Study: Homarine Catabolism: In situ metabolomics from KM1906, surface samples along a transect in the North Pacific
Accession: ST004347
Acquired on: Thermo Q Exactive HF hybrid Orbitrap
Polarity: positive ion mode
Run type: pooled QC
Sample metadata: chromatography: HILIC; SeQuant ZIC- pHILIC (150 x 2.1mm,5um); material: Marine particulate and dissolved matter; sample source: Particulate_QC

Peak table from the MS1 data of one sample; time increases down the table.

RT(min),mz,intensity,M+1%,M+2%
17.13,101.028,5.0e4,-,-
17.13,187.126,3.2e4,-,-
17.13,218.003,3.1e4,-,-
17.13,234.185,3.1e4,-,-
17.14,501.914,4.3e4,-,-
17.14,164.136,3.2e4,-,-
17.14,360.181,3.2e4,-,-
17.16,67.042,3.2e4,-,-
17.16,122.097,3.0e4,-,-
17.16,205.086,2.9e4,-,-
17.17,184.075,4.4e4,-,-
17.17,97.077,3.6e4,-,-
17.19,105.034,4.3e4,-,-
17.19,157.134,3.9e4,-,-
17.19,312.041,3.7e4,-,-
17.19,107.086,2.9e4,-,-
17.21,95.050,2.3e5,-,-
17.21,241.155,4.7e4,-,-
17.21,254.999,3.2e4,-,-
17.22,142.002,9.5e4,-,-
17.22,143.040,4.1e4,-,-
17.22,247.961,3.5e4,-,-
17.24,99.041,4.3e4,-,-
17.24,290.269,3.8e4,-,-
17.24,454.961,3.4e4,-,-
17.25,98.985,2.9e4,-,-
17.27,122.687,3.1e4,-,-
17.28,197.995,3.2e4,-,-
17.30,267.977,3.4e4,-,-
17.30,278.995,3.2e4,-,-
17.30,234.185,2.9e4,-,-
17.31,172.153,3.2e4,-,-
17.33,603.895,3.2e4,-,-
17.34,260.009,4.1e4,-,-
17.36,183.078,3.8e4,-,-
17.36,499.952,3.1e4,-,-
17.37,227.236,5.2e4,-,-
17.37,80.980,3.6e4,-,-
17.37,503.914,3.2e4,-,-
17.39,211.097,3.8e4,-,-
